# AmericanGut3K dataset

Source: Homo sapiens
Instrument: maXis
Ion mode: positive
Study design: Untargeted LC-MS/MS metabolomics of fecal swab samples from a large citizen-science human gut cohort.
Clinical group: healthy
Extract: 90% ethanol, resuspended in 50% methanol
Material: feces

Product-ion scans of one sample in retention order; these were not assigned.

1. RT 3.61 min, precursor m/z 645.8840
645.884|100.0
643.410|38.7
89.061|36.1
133.084|32.6
643.911|31.5
634.896|20.4
637.372|20.4
177.112|20.3
644.002|16.8
637.872|12.8
626.386|9.8
635.395|8.7
644.324|8.7
309.186|8.2

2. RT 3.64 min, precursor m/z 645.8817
133.086|100.0
177.112|82.8
89.062|45.2
644.001|44.4
637.372|32.2
309.189|22.3
175.097|20.1
634.895|19.2
645.881|18.1
643.927|17.8
644.357|16.7
263.145|15.3
335.075|15.0
643.402|15.0

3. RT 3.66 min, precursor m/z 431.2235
431.229|100.0
133.088|13.0
124.082|12.6
429.177|12.3
132.069|8.9
142.089|7.4
221.138|7.2
102.068|6.8
387.245|6.8
115.054|6.7
113.060|6.5
294.083|6.5
429.316|6.5
409.054|6.1

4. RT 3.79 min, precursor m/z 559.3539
215.128|100.0
259.153|21.3
541.324|19.6
216.130|18.2
523.308|18.0
303.180|16.3
559.353|15.1
177.112|10.6
89.060|9.9
542.326|9.3
347.210|9.0
524.314|8.1
133.085|6.5
391.237|4.2

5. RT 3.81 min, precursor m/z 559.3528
215.128|100.0
523.309|23.0
216.132|16.9
541.313|15.3
133.086|14.3
524.319|13.1
259.153|12.2
559.357|10.8
303.180|9.7
347.202|9.3
197.117|8.1
391.238|6.1
177.107|3.8
542.318|3.7

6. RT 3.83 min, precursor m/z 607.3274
607.331|100.0
301.155|17.8
317.149|7.0
315.134|5.8
180.102|3.2
605.385|3.1
89.060|2.9
303.124|2.7
285.123|2.5
273.159|2.3
302.158|2.2
603.369|2.2
274.136|2.0
90.050|1.9

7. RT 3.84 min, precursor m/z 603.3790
215.129|100.0
585.343|21.9
603.375|15.6
133.084|12.7
347.201|12.2
89.061|12.0
567.345|10.5
301.158|9.4
259.155|8.8
197.117|8.1
303.177|8.0
568.353|6.4
177.112|5.4
216.131|5.4

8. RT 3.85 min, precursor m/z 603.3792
215.127|100.0
603.378|23.9
567.338|23.7
216.132|15.1
303.181|14.4
585.357|12.1
259.153|11.4
133.085|10.0
89.059|7.9
125.097|7.5
180.102|7.5
301.152|7.5
177.110|7.3
586.350|6.8

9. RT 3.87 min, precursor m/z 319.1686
301.154|100.0
302.151|15.7
229.130|14.5
271.142|12.0
273.164|8.5
289.155|7.4
243.141|7.2
303.164|7.0
145.107|5.9
244.117|5.4
245.130|5.0
212.093|4.9
225.109|4.9
259.144|4.9

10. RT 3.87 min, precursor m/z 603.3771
215.128|100.0
315.131|19.9
603.375|16.2
216.130|15.8
585.356|15.1
303.176|14.9
133.084|14.3
567.344|14.3
259.152|14.2
301.156|14.0
89.059|12.0
177.112|11.6
600.287|9.9
180.103|9.6

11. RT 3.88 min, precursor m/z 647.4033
215.128|100.0
647.404|29.0
629.373|21.3
216.130|19.9
303.178|19.0
611.371|16.8
259.154|15.8
89.060|12.5
644.015|8.8
177.114|8.5
133.085|7.6
347.207|7.4
612.371|6.0
630.386|5.3

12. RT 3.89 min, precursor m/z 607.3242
607.326|100.0
180.103|43.8
301.155|33.0
303.139|30.0
315.132|27.3
133.087|13.0
319.165|9.9
302.154|9.0
304.137|7.3
166.091|7.2
315.176|7.2
317.147|7.2
257.131|6.2
419.189|5.6

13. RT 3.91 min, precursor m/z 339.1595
339.156|100.0
177.133|12.2
98.862|10.7
233.200|10.5
259.072|8.9
337.111|8.9
128.058|8.7
252.121|8.7
299.025|8.7
237.046|8.4
306.067|8.4
286.067|7.7
169.107|7.4
228.034|7.4

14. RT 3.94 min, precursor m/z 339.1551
339.156|100.0
171.142|10.0
337.201|9.6
321.117|8.9
307.998|8.7
216.049|8.2
214.173|8.0
176.145|7.7
248.088|7.7
337.170|7.7
337.245|7.7
337.122|7.5
318.144|7.3
323.135|7.3

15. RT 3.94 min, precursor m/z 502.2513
345.144|100.0
346.149|24.2
468.204|15.9
210.118|15.3
467.206|14.6
363.155|10.7
227.119|7.8
133.094|7.2
180.105|7.2
347.153|7.2
224.107|6.7
267.110|6.7
281.132|6.5
214.135|5.9

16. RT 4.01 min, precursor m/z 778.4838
215.127|100.0
778.486|98.4
311.150|13.3
606.320|12.0
624.767|12.0
478.207|10.9
279.110|10.6
130.062|10.3
261.043|10.3
403.213|10.3
776.504|10.3
728.947|9.8
776.202|9.8
500.238|9.2

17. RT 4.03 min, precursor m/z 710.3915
710.396|100.0
460.221|28.8
585.305|21.7
586.316|11.4
327.187|9.6
293.127|8.8
294.086|4.8
568.208|4.7
461.213|4.6
594.346|4.4
708.390|4.4
155.081|4.3
257.089|4.2
416.231|3.9

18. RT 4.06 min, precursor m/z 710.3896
710.392|100.0
708.377|18.6
585.295|13.0
293.129|11.6
460.224|5.1
707.395|4.9
284.158|4.7
461.226|4.5
586.313|4.5
584.299|4.4
461.945|4.1
227.042|3.5
399.197|3.4
428.107|3.3

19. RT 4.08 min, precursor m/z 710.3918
710.392|100.0
585.306|17.2
460.224|16.5
708.378|11.6
459.211|11.3
293.131|9.9
461.228|9.9
404.221|6.8
586.329|6.5
498.237|6.1
214.143|5.3
421.198|5.2
373.173|5.0
279.157|4.7

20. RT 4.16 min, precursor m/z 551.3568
549.343|100.0
300.184|61.3
551.358|59.8
299.176|51.6
301.190|39.4
426.275|22.9
425.264|16.3
241.168|14.1
427.281|12.9
424.261|12.1
286.163|8.5
533.270|7.7
302.196|6.7
339.240|6.7

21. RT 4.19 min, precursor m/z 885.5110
885.511|100.0
760.431|46.8
883.496|46.5
761.435|25.4
635.347|20.3
636.344|18.5
508.239|10.8
537.901|9.3
881.484|9.3
510.251|9.0
436.231|8.8
882.469|8.8
636.294|8.6
343.172|7.6

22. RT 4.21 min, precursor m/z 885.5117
885.516|100.0
343.167|24.2
635.346|22.5
760.434|18.1
883.502|16.9
636.352|13.1
761.426|9.4
881.480|7.4
510.262|6.5
686.394|6.1
517.324|6.0
882.484|5.9
561.303|5.1
509.227|4.8

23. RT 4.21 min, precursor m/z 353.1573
353.160|100.0
151.110|15.8
293.147|13.3
295.170|13.3
235.137|12.1
335.181|11.5
139.098|11.2
331.124|11.2
150.942|10.7
93.075|10.4
314.055|10.4
329.953|10.4
76.972|9.8
163.109|9.8

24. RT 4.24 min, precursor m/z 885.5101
885.512|100.0
760.433|21.9
761.432|21.5
883.504|19.7
635.345|19.1
343.165|16.3
636.349|9.0
882.475|7.8
378.218|7.2
285.164|5.8
436.234|5.7
686.395|5.5
283.143|5.4
881.487|5.4

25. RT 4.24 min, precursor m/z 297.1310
297.133|100.0
95.083|14.0
237.107|12.1
295.144|8.7
235.132|8.3
266.142|8.1
249.198|7.9
216.110|7.3
257.232|6.7
125.100|6.5
213.101|6.3
161.128|6.2
98.975|6.0
79.055|5.8

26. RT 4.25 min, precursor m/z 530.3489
530.356|100.0
143.105|85.1
513.326|24.7
89.061|12.2
177.115|12.0
221.140|11.4
133.084|10.9
229.079|10.7
161.135|10.2
340.201|9.1
439.684|8.9
527.226|8.9
237.030|8.5
508.175|8.2

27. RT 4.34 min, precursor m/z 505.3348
505.334|100.0
89.060|4.1
485.124|4.0
199.133|3.8
305.674|3.0
502.177|2.9
203.181|2.8
133.084|2.6
406.239|2.6
207.179|2.5
276.154|2.5
243.090|2.4
340.927|2.4
400.240|2.4

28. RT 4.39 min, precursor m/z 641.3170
641.324|100.0
516.234|87.5
429.164|46.7
301.157|43.5
517.238|36.9
299.140|17.8
329.143|15.5
498.235|14.1
431.182|13.4
303.134|13.2
257.135|13.0
256.156|11.4
143.107|11.2
401.183|11.2

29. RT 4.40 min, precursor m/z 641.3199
641.321|100.0
516.233|80.7
517.239|40.5
429.169|32.0
301.153|29.2
143.106|26.1
431.182|13.0
639.326|11.5
328.140|10.5
518.241|8.3
241.132|7.9
303.169|7.9
260.140|7.7
385.171|7.3

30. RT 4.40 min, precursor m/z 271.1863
271.186|100.0
268.030|9.6
190.109|8.4
133.100|8.1
245.162|7.9
249.105|7.9
142.078|7.6
158.107|6.9
225.097|6.9
151.108|6.7
260.196|6.7
212.945|6.4
131.980|6.2
227.160|5.9

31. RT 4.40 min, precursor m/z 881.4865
881.481|100.0
631.318|20.7
879.471|19.3
756.392|14.3
464.215|12.9
757.406|11.2
799.575|7.6
265.137|7.1
348.061|7.1
344.170|6.8
325.195|6.4
173.134|6.1
517.286|6.1
369.054|5.9

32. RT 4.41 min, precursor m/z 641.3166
516.236|100.0
641.318|78.8
301.152|38.4
517.237|29.1
431.184|21.1
302.160|18.9
429.162|18.9
638.351|16.8
177.106|16.5
257.127|14.0
430.168|12.3
305.143|11.1
133.085|10.9
270.946|8.9

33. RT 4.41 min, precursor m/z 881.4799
881.478|100.0
879.464|21.8
756.397|21.4
631.309|17.6
757.397|15.2
344.168|12.9
633.324|12.3
464.223|9.3
879.308|8.9
346.187|8.5
322.938|8.2
796.871|7.8
589.296|7.4
466.199|7.1

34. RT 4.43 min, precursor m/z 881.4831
881.484|100.0
879.466|21.3
756.396|17.9
757.398|8.5
465.221|7.1
758.422|6.7
458.239|6.3
631.337|6.1
513.307|5.7
632.318|5.7
878.531|5.7
508.249|5.5
738.771|5.4
878.385|5.4

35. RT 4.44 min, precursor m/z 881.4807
881.481|100.0
879.466|17.5
756.399|15.4
632.312|14.5
631.315|10.7
757.421|7.1
758.424|5.6
513.288|5.5
591.319|5.1
466.255|5.0
858.530|3.9
517.223|3.3
274.087|3.3
221.143|3.2

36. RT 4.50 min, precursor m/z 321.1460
321.147|100.0
153.048|8.9
159.112|8.6
280.095|8.6
311.185|8.6
85.065|8.1
133.068|8.1
215.162|8.1
299.082|8.1
181.136|7.9
128.951|7.6
209.155|7.6
232.057|7.6
121.017|7.4

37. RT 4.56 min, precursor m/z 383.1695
383.170|100.0
381.179|30.1
121.105|27.8
323.150|24.2
263.126|15.0
321.224|13.9
197.097|11.0
321.171|8.5
327.211|8.5
339.170|8.5
93.065|8.0
298.214|7.5
358.668|7.3
170.113|6.4

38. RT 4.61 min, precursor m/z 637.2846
637.286|100.0
301.156|93.8
302.160|26.0
431.179|26.0
429.162|22.4
283.150|16.0
131.067|14.6
516.230|14.6
635.398|13.2
635.334|11.8
519.268|10.2
259.145|10.0
430.176|9.7
559.290|9.3

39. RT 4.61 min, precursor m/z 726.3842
726.388|100.0
416.199|25.0
343.170|20.1
600.295|17.2
541.290|16.0
724.365|15.1
180.107|14.8
309.120|13.7
630.253|13.7
275.174|13.4
414.174|12.2
599.285|11.9
634.364|11.9
708.368|11.9

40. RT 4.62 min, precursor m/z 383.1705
381.189|100.0
383.168|87.0
321.167|20.6
323.141|13.9
121.104|10.7
149.094|9.5
261.144|9.5
179.142|7.9
239.155|6.8
322.170|5.6
81.067|5.3
181.126|4.8
324.148|4.8
171.083|4.7

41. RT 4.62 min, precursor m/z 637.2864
637.286|100.0
301.156|54.8
257.128|15.4
302.160|15.2
243.147|15.1
192.103|13.7
516.233|12.4
429.163|12.2
303.134|11.4
353.238|9.9
465.226|9.7
431.183|9.5
589.299|9.5
241.145|8.8

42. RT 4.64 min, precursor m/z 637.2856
637.284|100.0
589.297|36.2
301.151|32.0
429.161|20.7
319.130|19.7
243.110|16.9
464.225|16.9
303.137|16.0
466.228|16.0
519.253|14.4
516.236|14.1
635.412|13.9
257.129|13.2
201.095|13.0

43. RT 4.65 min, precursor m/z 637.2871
637.291|100.0
301.155|68.3
589.303|29.7
590.304|16.9
465.225|16.4
466.233|11.4
341.010|11.0
209.129|10.5
635.366|9.5
305.142|9.0
273.157|8.6
303.138|8.6
405.163|8.6
289.148|8.1

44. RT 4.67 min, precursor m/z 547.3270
547.331|100.0
422.244|72.2
255.149|49.0
423.243|40.8
297.144|8.1
545.339|8.1
133.084|6.9
346.205|6.4
256.153|6.1
271.146|5.5
362.236|5.5
123.077|5.4
303.161|5.2
245.165|5.0

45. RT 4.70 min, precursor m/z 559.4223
557.295|100.0
117.093|97.3
541.393|84.9
233.174|75.8
559.425|56.4
301.153|51.6
175.131|35.5
349.255|29.0
542.395|25.8
291.217|25.3
545.309|23.6
127.070|20.4
356.011|20.4
367.276|20.4

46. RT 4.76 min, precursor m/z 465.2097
465.213|100.0
119.085|22.2
407.209|20.6
405.185|20.3
147.112|16.8
192.031|16.0
389.213|16.0
266.181|14.4
205.156|13.8
346.180|12.7
392.723|12.2
139.112|11.9
306.687|11.4
287.162|10.8

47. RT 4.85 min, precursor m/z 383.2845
171.138|100.0
365.255|13.9
172.142|11.8
366.261|3.1

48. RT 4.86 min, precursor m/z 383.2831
171.138|100.0
172.141|14.7
365.250|8.5
366.258|4.0
381.191|3.2

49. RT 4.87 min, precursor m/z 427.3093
171.138|100.0
409.278|16.7
172.140|11.6
410.282|4.1

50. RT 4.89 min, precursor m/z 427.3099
171.139|100.0
409.280|16.0
172.141|13.1
410.281|5.2
427.308|3.2

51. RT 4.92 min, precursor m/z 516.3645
171.138|100.0
514.359|22.5
497.333|20.9
172.142|10.9
498.334|4.9
133.086|4.2

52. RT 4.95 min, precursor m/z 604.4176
171.138|100.0
602.411|44.6
585.386|16.2
172.142|13.2
133.087|6.1
586.388|4.4
89.060|4.1
604.419|4.0

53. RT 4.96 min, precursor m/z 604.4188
171.138|100.0
602.411|52.3
585.384|14.8
172.141|11.4
133.085|7.0
586.389|5.8
89.061|4.7
604.422|3.1
177.111|3.0

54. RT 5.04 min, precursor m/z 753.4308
753.428|100.0
199.139|9.1
175.959|7.5
171.140|7.2
695.419|6.4
319.132|6.3
583.313|6.0
145.031|5.3
337.114|5.3
149.137|5.2
304.116|4.8
95.084|4.7
117.069|4.6
749.449|4.6

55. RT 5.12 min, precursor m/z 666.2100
666.212|100.0
650.212|64.9
649.201|52.3
648.202|35.5
651.221|30.4
343.134|20.4
526.141|19.2
339.284|17.8
337.273|15.6
98.984|14.8
663.271|14.4
575.167|14.1
453.107|13.9
512.126|13.6

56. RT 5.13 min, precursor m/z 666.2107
666.214|100.0
650.214|76.7
648.201|54.2
651.214|31.4
525.135|24.5
339.295|22.7
526.137|21.5
343.131|19.7
562.162|19.5
652.211|17.4
649.208|16.4
663.294|14.8
664.400|13.8
456.116|12.8

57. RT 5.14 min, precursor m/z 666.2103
666.212|100.0
650.207|73.2
648.202|57.1
525.133|41.2
649.202|36.1
339.294|24.3
651.216|21.8
526.136|17.7
575.177|15.4
335.174|15.2
620.224|12.5
664.363|12.3
663.426|11.6
456.116|11.2

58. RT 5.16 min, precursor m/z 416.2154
119.086|100.0
135.080|15.7
391.148|12.8
120.089|11.2
147.067|4.8
355.125|4.5
414.154|3.5

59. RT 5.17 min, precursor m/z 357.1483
357.151|100.0
314.193|15.3
355.220|11.7
285.011|9.3
317.159|9.0
259.149|8.1
91.056|7.8
233.052|7.8
135.119|7.2
163.077|6.9
259.008|6.9
243.142|5.7
302.998|5.4
257.232|5.1

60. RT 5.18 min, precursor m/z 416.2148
119.086|100.0
120.089|18.1
135.082|13.6
414.160|6.7
391.151|6.2
416.216|5.0
147.064|4.5
136.083|4.5
281.138|4.4
409.156|4.1
414.330|4.1
145.103|3.9
411.034|3.4
219.208|3.2
